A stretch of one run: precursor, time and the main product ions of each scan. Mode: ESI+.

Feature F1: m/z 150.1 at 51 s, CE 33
ms2 = [
    (102.9,1),
    (103.9,1),
    (120.9,2),
    (122.2,2),
    (123.0,11),
    (130.9,3),
    (131.9,7),
    (132.9,2),
    (150.0,100)
]

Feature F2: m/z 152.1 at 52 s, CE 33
ms2 = [
    (88.8,1),
    (105.0,1),
    (109.2,2),
    (122.9,44),
    (124.0,6),
    (125.1,2),
    (133.0,8),
    (134.1,9),
    (134.9,100),
    (152.1,6)
]

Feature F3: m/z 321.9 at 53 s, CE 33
ms2 = [
    (259.9,2),
    (278.0,100)
]

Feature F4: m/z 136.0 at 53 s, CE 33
ms2 = [
    (89.0,4),
    (106.8,1),
    (117.0,1),
    (135.9,100)
]

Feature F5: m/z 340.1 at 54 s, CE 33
ms2 = [
    (157.0,9),
    (171.1,6),
    (175.0,71),
    (188.9,23),
    (269.2,3),
    (286.5,2),
    (287.1,15),
    (304.8,19),
    (322.1,100),
    (323.0,2)
]

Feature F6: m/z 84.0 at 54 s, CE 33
ms2 = [
    (83.0,2),
    (83.9,100)
]

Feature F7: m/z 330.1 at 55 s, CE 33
ms2 = [
    (136.0,1),
    (163.0,2),
    (198.2,3),
    (217.1,3),
    (240.8,4),
    (259.1,25),
    (277.0,7),
    (294.9,100),
    (312.2,3),
    (313.0,10)
]

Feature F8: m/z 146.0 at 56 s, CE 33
ms2 = [
    (59.9,8),
    (85.9,13),
    (86.8,49),
    (104.1,43),
    (110.9,2),
    (127.1,4),
    (128.1,63),
    (128.9,34),
    (146.0,100)
]

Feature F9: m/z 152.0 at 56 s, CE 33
ms2 = [
    (88.9,1),
    (109.0,3),
    (110.0,3),
    (123.0,15),
    (124.0,4),
    (132.9,5),
    (134.2,4),
    (135.0,41),
    (136.0,2),
    (151.9,100)
]

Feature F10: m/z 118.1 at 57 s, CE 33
ms2 = [
    (71.8,100),
    (117.9,35)
]

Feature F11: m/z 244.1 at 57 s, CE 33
ms2 = [
    (84.0,1),
    (112.0,100)
]

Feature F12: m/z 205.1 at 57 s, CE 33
ms2 = [
    (76.0,2),
    (109.1,2),
    (149.0,9),
    (169.0,9),
    (170.0,30),
    (176.2,1),
    (177.0,3),
    (186.2,54),
    (187.0,100),
    (187.9,9)
]

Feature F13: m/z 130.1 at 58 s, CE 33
ms2 = [
    (66.9,1),
    (82.9,1),
    (84.0,1),
    (85.0,15),
    (110.8,2),
    (111.9,12),
    (112.9,1),
    (130.0,100)
]

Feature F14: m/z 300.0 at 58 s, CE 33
ms2 = [
    (219.1,1),
    (264.4,16),
    (265.0,100),
    (281.0,1),
    (282.2,4),
    (282.8,33)
]

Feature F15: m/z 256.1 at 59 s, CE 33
ms2 = [
    (123.9,100)
]

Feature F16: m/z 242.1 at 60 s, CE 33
ms2 = [
    (163.1,1),
    (223.1,2),
    (225.0,100)
]

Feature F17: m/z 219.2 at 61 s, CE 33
ms2 = [
    (90.0,67),
    (97.9,100),
    (121.9,10),
    (130.0,13),
    (170.1,21),
    (173.0,9),
    (187.0,15),
    (201.2,37),
    (202.1,76),
    (203.1,9)
]

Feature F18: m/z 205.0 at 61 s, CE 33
ms2 = [
    (84.9,2),
    (145.0,4),
    (146.1,2),
    (149.1,10),
    (159.0,2),
    (169.0,8),
    (170.1,26),
    (186.0,40),
    (187.0,100),
    (187.9,7)
]

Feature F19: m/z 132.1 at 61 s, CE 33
ms2 = [
    (68.9,4),
    (87.0,5),
    (113.0,1),
    (114.0,4),
    (131.9,100)
]

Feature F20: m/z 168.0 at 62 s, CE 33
ms2 = [
    (122.0,1),
    (150.1,100)
]

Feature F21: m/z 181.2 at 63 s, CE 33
ms2 = [
    (132.1,6),
    (133.1,58),
    (134.0,100),
    (135.1,30),
    (136.1,4),
    (149.0,2),
    (161.1,2),
    (162.0,9),
    (163.0,30),
    (164.1,6)
]

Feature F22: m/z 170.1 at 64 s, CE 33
ms2 = [
    (123.9,100),
    (141.1,4),
    (151.0,1),
    (152.8,26)
]

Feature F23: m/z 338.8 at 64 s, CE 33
ms2 = [
    (124.0,6),
    (153.1,5),
    (170.0,100)
]

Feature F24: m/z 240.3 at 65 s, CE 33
ms2 = [
    (133.1,2),
    (161.0,1),
    (197.1,100),
    (198.0,15),
    (211.1,35),
    (212.2,5),
    (223.2,5)
]

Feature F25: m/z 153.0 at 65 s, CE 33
ms2 = [
    (96.9,1),
    (107.0,35),
    (124.1,3),
    (125.0,52),
    (126.0,2),
    (133.0,3),
    (134.2,2),
    (135.1,14),
    (136.0,100),
    (152.9,5)
]

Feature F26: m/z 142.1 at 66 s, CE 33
ms2 = [
    (83.9,100),
    (122.9,2),
    (123.9,1),
    (142.0,8)
]

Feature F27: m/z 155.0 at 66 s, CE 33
ms2 = [
    (106.9,8),
    (107.8,32),
    (108.9,25),
    (136.1,11),
    (137.0,100),
    (138.0,83)
]

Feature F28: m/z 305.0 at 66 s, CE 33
ms2 = [
    (107.0,2),
    (136.0,6),
    (153.0,100)
]

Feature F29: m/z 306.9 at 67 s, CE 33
ms2 = [
    (153.0,100),
    (154.1,91),
    (178.9,2),
    (208.9,3),
    (227.1,2),
    (244.2,4),
    (261.2,4),
    (262.2,2),
    (288.2,7),
    (289.1,37)
]

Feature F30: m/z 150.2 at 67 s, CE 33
ms2 = [
    (104.0,30),
    (106.0,2),
    (123.1,4),
    (132.0,14),
    (133.0,100),
    (133.9,1),
    (150.1,2)
]

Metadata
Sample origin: Nicotiana tabacum
Material: leaf
Method: LC-MS positive ion mode, Thermo LTQ
Strain: White Burley
Study: M-CMV infected Nicotiana tabacum
